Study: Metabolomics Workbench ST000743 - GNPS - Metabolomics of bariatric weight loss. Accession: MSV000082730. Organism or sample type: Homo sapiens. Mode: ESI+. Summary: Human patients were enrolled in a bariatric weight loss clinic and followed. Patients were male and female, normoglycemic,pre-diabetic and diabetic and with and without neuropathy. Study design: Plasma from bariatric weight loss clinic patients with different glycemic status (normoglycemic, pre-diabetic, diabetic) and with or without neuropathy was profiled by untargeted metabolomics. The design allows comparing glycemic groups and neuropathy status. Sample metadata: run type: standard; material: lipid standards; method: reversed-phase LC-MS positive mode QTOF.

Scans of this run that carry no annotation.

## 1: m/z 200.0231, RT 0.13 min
159.0277, 11
158.9911, 8
139.9975, 22
116.9817, 1
98.9728, 100
71.9506, 3
56.9667, 2
54.9862, 6

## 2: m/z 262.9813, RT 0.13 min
262.9818, 100
246.1467, 3
244.9323, 5
204.9391, 5
203.1144, 17
203.0940, 1
203.0776, 5
203.0560, 2
203.0367, 6
180.9899, 5
180.9722, 2
177.0796, 1
164.9205, 3
161.0681, 6
161.0287, 6
159.0396, 3
143.0544, 24
143.0173, 17
142.9755, 4
142.0375, 3
128.9566, 2
104.9913, 25
101.9726, 8
101.0162, 2
101.0063, 10
98.9781, 2
97.1029, 2
82.9976, 8

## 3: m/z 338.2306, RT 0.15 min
321.2744, 2
321.2416, 4
303.2252, 2
296.9573, 6
280.1004, 7
279.0956, 3
279.0850, 1
279.0592, 3
256.9610, 1
233.1534, 2
218.1971, 3
205.0753, 1
194.9233, 1
192.9038, 3
190.9460, 1
171.1369, 3
159.0005, 1
149.0220, 5
101.0661, 2
88.1138, 7
60.0821, 14
60.0664, 16
60.0573, 3
59.0631, 100

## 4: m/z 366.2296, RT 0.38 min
299.0085, 5
284.9762, 5
279.0913, 2
268.9971, 2
202.9685, 1
186.9948, 2
135.0031, 3
88.1129, 100
88.0765, 2

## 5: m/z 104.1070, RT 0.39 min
104.1043, 100
60.0814, 31
59.0736, 2
58.0658, 22

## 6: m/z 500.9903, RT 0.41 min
500.9922, 100
440.9913, 2
440.9651, 5
433.0042, 21
419.1065, 6
418.9885, 46
396.9691, 4
351.0301, 2
351.0033, 9
337.0668, 2
336.9853, 6
320.9912, 1
314.9714, 3
307.1597, 1
301.1418, 7
299.0045, 2
285.1621, 1
276.9822, 2
268.9995, 70
255.0559, 1
254.9828, 30
223.0722, 7
186.9950, 39
173.0757, 2
173.0219, 2
172.9778, 8
128.9516, 3
104.9926, 12

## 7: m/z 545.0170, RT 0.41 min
545.0167, 100
527.1958, 2
485.1029, 2
484.9799, 4
484.9389, 6
463.0149, 41
433.0091, 3
419.0020, 1
381.1355, 4
381.0794, 6
381.0166, 9
351.0370, 2
345.0007, 1
320.9836, 1
301.1436, 1
299.1237, 1
299.0087, 97
269.0396, 1
269.0245, 1
269.0132, 1
268.9932, 10
267.1552, 3
267.1224, 3
217.0848, 5
217.0067, 5
186.9951, 7
135.0015, 41
104.9923, 2

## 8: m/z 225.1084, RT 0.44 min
225.1118, 100
209.0356, 3
208.1629, 33
207.1575, 2
207.1472, 2
207.1301, 7
207.1040, 5
207.0842, 2
190.0962, 2
184.0827, 2
184.0215, 2
164.9969, 6
164.9184, 2
152.0980, 3
149.1027, 5
142.9342, 2
137.0674, 3
132.1106, 8
131.1058, 12
124.0216, 2
123.0793, 3
121.0999, 2
104.9908, 4
99.0760, 2
95.0520, 2
81.0687, 2
74.0702, 5
73.0661, 10

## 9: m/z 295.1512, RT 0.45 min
295.1490, 100
278.1836, 6
278.1312, 42
277.1748, 7
277.1292, 4
250.9489, 11
250.9368, 5
237.1394, 4
236.1667, 5
232.9635, 5
232.0930, 13
222.1240, 10
221.1176, 7
213.1501, 5
213.0845, 13
204.1131, 8
204.0921, 35
203.0983, 13
203.0822, 4
162.1050, 18
161.0972, 6
158.0538, 65
157.0490, 40
149.0169, 5
128.9526, 29
116.0412, 5
115.0396, 10
89.1180, 5

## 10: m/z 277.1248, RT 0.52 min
235.1671, 11
231.0802, 4
221.1115, 2
217.0502, 27
203.0948, 40
179.0982, 6
159.1156, 5
158.0099, 20
157.0502, 100
157.0209, 13
138.9999, 11
115.0405, 30
111.0092, 1
98.9748, 12
69.0047, 2
68.9997, 5
54.9886, 4

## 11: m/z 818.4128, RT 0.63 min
818.4060, 49
432.2370, 61
415.2119, 100
404.2061, 20
397.2017, 1
387.1801, 28
295.1199, 1
281.1387, 5
267.1217, 2
135.0801, 2
119.0852, 9
105.0701, 1

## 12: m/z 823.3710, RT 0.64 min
823.3658, 37
437.1936, 100
409.1621, 28

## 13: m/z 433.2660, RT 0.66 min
416.2152, 100
415.2105, 3
414.8919, 1
398.2044, 3
296.1218, 2
295.1171, 1
282.1426, 10
281.1382, 6
147.0656, 3
136.0838, 13
135.0803, 21
133.0649, 1
129.0550, 2
120.0892, 29
119.0860, 48
108.0892, 2
107.0866, 4
69.0357, 1

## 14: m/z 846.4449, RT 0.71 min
846.4373, 40
432.2386, 53
415.2117, 100
397.2026, 2
295.1165, 1
281.1398, 5
135.0807, 2
119.0858, 8

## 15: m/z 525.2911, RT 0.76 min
525.2870, 71
464.9337, 4
439.1975, 9
437.1929, 11
420.9993, 5
415.2078, 24
402.9977, 14
400.9235, 5
301.1357, 25
139.1225, 4
119.0874, 6
111.0911, 100
111.0573, 5

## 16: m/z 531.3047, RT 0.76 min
531.3055, 100
514.2599, 4
471.1521, 1
471.1295, 7
410.9073, 1
253.1006, 2
119.0854, 4
117.1042, 31
116.1028, 1
88.1133, 5
74.0987, 2
59.0711, 1
59.0629, 3
58.0666, 5

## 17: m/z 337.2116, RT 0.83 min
279.0948, 6
216.9511, 2
214.9523, 1
201.0451, 1
59.0629, 100

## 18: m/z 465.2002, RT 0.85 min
465.2021, 100
448.2638, 3
448.1375, 4
448.1114, 8
446.9366, 4
432.0962, 3
430.2512, 4
430.1010, 4
421.0515, 3
421.0051, 5
420.9338, 5
405.2325, 5
404.9998, 3
404.9820, 4
404.9517, 4
404.8827, 3
402.8886, 4
402.8730, 3
385.2983, 7
362.9357, 4
345.0190, 3
344.0143, 3
342.9306, 3
301.1420, 20
257.0367, 3
186.9971, 4
104.9953, 3
59.0634, 20

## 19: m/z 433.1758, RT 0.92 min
433.1797, 32
416.3396, 2
416.2643, 2
416.2151, 100
415.2000, 3
414.9599, 1
398.2883, 1
398.1925, 1
388.9358, 5
372.9563, 1
354.8749, 1
319.2792, 4
310.9324, 1
295.1245, 1
282.1435, 11
281.1376, 6
216.9532, 1
147.0627, 1
136.0817, 7
135.0799, 13
129.0535, 1
128.9481, 1
120.0894, 12
119.0847, 45
117.0720, 2
108.0838, 1
107.0866, 3
59.0632, 2

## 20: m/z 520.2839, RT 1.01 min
520.2868, 100
503.3224, 3
503.2975, 12
440.3974, 4
221.1423, 3
177.1216, 3
174.1261, 3
133.0868, 4
89.0562, 2
88.1124, 41
59.0610, 2

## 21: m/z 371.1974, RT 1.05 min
371.1985, 100
356.2149, 3
355.2201, 3
354.3723, 11
354.2517, 3
354.1784, 13
352.9804, 3
326.9611, 3
311.0331, 3
275.2751, 16
268.9772, 5
268.9691, 7
268.2753, 4
268.2588, 18
267.0070, 2
266.9039, 2
259.1833, 4
253.1452, 3
250.9974, 2
241.1800, 5
173.1293, 2
166.9547, 8
147.1104, 3
147.0630, 6
129.0534, 15
128.9528, 2
111.0502, 3
59.0625, 69

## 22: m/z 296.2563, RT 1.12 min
296.2561, 15
279.1593, 25
205.0853, 18
149.0228, 100
121.0283, 2
57.0724, 1

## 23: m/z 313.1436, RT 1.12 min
313.1469, 50
296.1989, 3
295.2528, 1
295.2188, 2
295.2009, 3
281.2499, 1
271.9450, 2
239.0692, 5
205.0857, 35
149.0452, 1
149.0225, 99
121.0284, 2
102.0942, 1
98.9753, 1
91.0549, 100
59.0610, 2

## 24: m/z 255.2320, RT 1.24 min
255.2318, 100
237.1805, 16
219.2090, 31
211.1230, 23
154.9798, 6
88.1138, 5
84.0823, 24

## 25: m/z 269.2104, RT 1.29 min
269.2079, 100
251.1940, 14
251.1425, 2
233.1793, 6
166.9496, 30
151.1088, 5
121.1055, 4

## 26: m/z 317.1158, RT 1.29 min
317.1132, 100
300.2513, 5
261.1125, 4
257.0652, 3
256.9631, 71
214.9628, 4
214.9473, 3
196.9421, 1
98.9761, 4
88.1118, 3
59.0631, 8

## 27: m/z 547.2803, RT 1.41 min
547.2798, 100
530.3789, 12
530.2687, 3
408.1846, 1
404.2380, 2
403.2310, 1
292.2314, 1
291.2351, 1
248.2105, 1
247.2069, 1
165.0900, 1
133.0849, 1
119.0855, 1
59.0626, 11

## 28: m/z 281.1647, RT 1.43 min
281.1645, 28
265.0234, 1
207.0943, 15
206.0879, 8
205.0871, 2
203.0512, 1
168.0420, 1
151.0278, 100
150.0264, 89
149.0231, 55
123.0343, 5
122.0325, 5
121.0300, 3
100.9732, 2
95.0383, 1
94.0394, 1
93.0345, 2
65.0398, 1

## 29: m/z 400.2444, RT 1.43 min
382.3242, 10
359.2757, 5
311.3134, 13
311.2891, 44
303.2885, 9
121.0639, 3
88.1138, 100
74.0975, 17
60.0684, 2

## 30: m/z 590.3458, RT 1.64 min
590.3477, 100
588.4874, 1
573.4031, 8
530.1686, 1
510.4323, 1
503.2355, 1
447.2598, 1
447.2448, 1
427.3218, 1
427.2963, 1
403.2370, 1
335.2627, 1
291.2304, 1
247.2072, 1
177.1156, 1
133.0821, 1
89.0596, 1
88.1130, 20

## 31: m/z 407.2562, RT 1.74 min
407.2552, 100
390.2924, 2
390.1026, 3
389.3375, 2
363.0169, 2
362.9684, 3
362.9050, 2
347.0323, 2
346.9431, 2
324.9545, 2
302.9229, 4
301.1429, 15
286.9774, 4
285.0238, 2
282.0531, 2
253.2512, 9
224.0613, 2
223.0622, 2
155.0093, 35
149.0228, 2
137.1346, 2
129.1036, 13
129.0538, 4
109.0984, 2
98.9872, 2
95.0872, 2
87.0563, 4
59.0649, 4

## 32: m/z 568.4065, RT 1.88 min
568.4066, 16
510.3551, 100
492.3430, 5
184.0723, 16
104.1068, 2

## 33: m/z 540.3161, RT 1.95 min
540.3178, 100
532.3312, 14
532.3167, 3
523.4291, 7
510.7801, 4
473.2706, 9
445.1837, 6
433.2119, 1
433.1855, 1
402.0391, 7
372.9776, 2
309.2102, 3
262.0764, 9
203.0062, 4
192.9560, 1
104.1067, 19

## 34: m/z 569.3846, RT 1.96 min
511.3587, 100
510.3547, 14
493.3448, 7
185.0763, 2
184.0736, 9
104.1078, 2

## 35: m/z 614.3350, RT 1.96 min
614.3373, 86
554.3208, 9
532.3924, 2
532.3366, 100
511.2352, 3
473.2615, 35
451.2198, 15
439.2342, 1
327.2994, 1
262.0890, 2
203.0141, 1
146.9813, 1
104.1092, 4

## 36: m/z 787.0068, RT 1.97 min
787.0098, 32
533.3336, 1
532.3361, 100
530.6445, 1
473.2647, 18
104.1087, 2

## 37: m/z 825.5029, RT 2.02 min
825.5056, 100
795.9885, 3
795.4939, 74
794.9902, 9
765.9678, 1
765.9496, 1
765.2812, 1
765.2369, 2
548.3188, 1
534.3492, 1
533.3427, 20
532.3351, 56
511.3626, 2
510.3525, 6
474.2655, 3
473.2637, 13
105.1101, 1
104.1082, 13

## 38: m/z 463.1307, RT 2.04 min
463.1316, 45
446.1269, 22
446.1033, 8
445.2207, 3
445.1398, 3
445.1145, 8
430.0969, 7
430.0816, 10
429.0933, 3
380.9566, 7
371.0934, 32
355.0670, 41
342.0364, 4
342.0127, 5
341.0264, 5
325.9749, 9
301.1397, 7
297.0829, 43
281.0525, 100
266.9981, 15
266.9771, 3
265.0204, 5
225.0456, 7
223.0631, 66
207.0340, 41
167.0550, 4
149.0436, 12
59.0612, 4

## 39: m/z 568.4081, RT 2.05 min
568.4082, 15
510.3548, 100
492.3446, 8
184.0732, 11
104.1076, 2

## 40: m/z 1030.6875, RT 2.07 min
1030.6863, 100
1020.7320, 1
1020.6985, 3
1019.7488, 4
1019.7045, 14
1000.9227, 1
1000.3647, 1
999.9138, 1
938.5497, 1
533.3383, 1
532.3526, 2
532.3331, 6
510.3499, 4
492.3523, 1
473.2640, 3
104.1105, 4

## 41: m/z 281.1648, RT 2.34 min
281.1664, 34
239.1480, 2
207.0919, 19
206.0898, 6
205.0866, 2
160.9983, 1
151.0278, 100
150.0267, 81
149.0224, 45
123.0340, 1
122.0324, 3
121.0292, 5
94.0346, 1
65.0445, 1

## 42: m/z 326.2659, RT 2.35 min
309.2299, 63
309.1516, 14
309.0214, 3
308.2575, 21
285.1635, 100
281.1625, 7
268.1754, 10
229.0954, 21
199.0316, 8
179.1111, 3
175.1314, 10
174.9955, 10
165.0883, 8
155.0298, 19
117.0865, 4
98.9840, 2
88.1167, 11
88.0750, 4
59.0598, 11
59.0525, 10
59.0469, 4

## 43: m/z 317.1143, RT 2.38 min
317.1130, 100
300.2237, 1
300.1747, 2
300.1468, 1
282.2482, 3
282.2001, 1
282.1622, 1
274.9641, 1
258.2442, 2
258.0872, 1
257.9691, 2
256.9638, 37
256.8529, 1
238.9119, 1
214.9568, 1
214.9449, 1
214.8814, 1
196.9770, 1
196.9178, 1
190.9621, 1
136.9208, 1
128.9537, 2
109.1061, 1
102.0961, 1
98.9757, 2
95.0852, 1
88.1115, 2
59.0618, 2

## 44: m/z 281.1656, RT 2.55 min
281.1633, 27
207.0899, 17
206.0887, 8
205.0853, 5
151.0275, 100
150.0262, 78
149.0227, 60
123.0340, 4
122.0322, 4
121.0278, 4
94.0359, 1
65.0416, 2

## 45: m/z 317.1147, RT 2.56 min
317.1136, 100
300.2915, 1
300.2334, 2
299.2688, 2
299.1980, 2
282.2505, 1
282.2102, 2
264.2450, 2
258.2499, 5
256.9937, 2
256.9646, 46
216.9486, 4
214.9517, 4
196.9597, 1
196.9418, 1
194.9543, 1
169.9073, 2
128.9524, 2
102.1290, 1
98.9776, 1
88.1092, 2
59.0611, 2

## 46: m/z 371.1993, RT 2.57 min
371.2036, 81
354.3680, 4
354.3451, 11
354.2099, 5
326.9337, 5
310.9492, 2
285.1782, 6
268.9796, 21
259.1852, 6
244.9340, 5
241.1736, 7
166.9552, 17
166.9390, 4
164.9572, 1
147.0845, 1
147.0694, 9
129.0629, 11
129.0532, 18
111.0559, 2
111.0475, 7
89.1167, 3
88.1089, 4
71.0860, 3
59.0621, 100

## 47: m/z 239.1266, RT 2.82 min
224.1317, 5
222.1608, 6
221.1549, 13
197.1383, 7
197.0908, 12
196.1022, 3
180.9770, 4
178.9592, 2
163.1127, 7
163.0736, 100
157.0148, 4
155.0791, 5
155.0437, 6
149.0952, 3
137.0878, 2
127.0875, 2
127.0460, 5
123.0832, 2
119.0893, 6
117.0924, 4
105.0340, 37
98.9754, 5
88.1145, 3
84.0804, 3
84.0448, 3
77.0406, 9
59.0616, 5
59.0509, 10

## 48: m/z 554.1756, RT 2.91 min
554.1740, 28
537.1516, 10
519.1376, 5
503.1119, 1
445.1206, 2
429.0860, 2
371.1000, 100
355.0683, 63
341.0159, 3
315.0896, 1
297.0826, 5
281.0505, 17
266.9995, 14
223.0632, 22
207.0318, 7
73.0478, 1

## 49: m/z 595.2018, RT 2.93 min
595.2028, 100
593.2933, 1
576.8453, 1
560.3479, 1
559.2025, 1
554.2305, 1
550.8829, 1
550.8697, 1
535.2077, 1
535.1833, 1
535.1151, 3
535.0937, 3
534.8530, 1
532.8997, 1
532.8479, 1
532.8007, 1
491.3368, 1
474.8984, 1
474.8733, 1
472.8921, 1
454.8575, 1
428.8806, 1
414.9395, 1
317.1966, 1
317.1479, 1
317.1168, 10
256.9643, 1
59.0629, 20

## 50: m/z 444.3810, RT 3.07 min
444.3794, 100
427.3728, 10
427.3019, 2
427.2844, 1
339.9940, 1
324.2274, 1
310.2143, 5
301.1379, 2
185.1158, 6
165.0911, 1
102.1254, 1
88.1132, 2
59.0625, 30

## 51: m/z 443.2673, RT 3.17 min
443.2658, 100
425.2513, 1
408.2542, 1
383.2450, 14
327.2166, 3
323.2301, 2
309.2110, 96
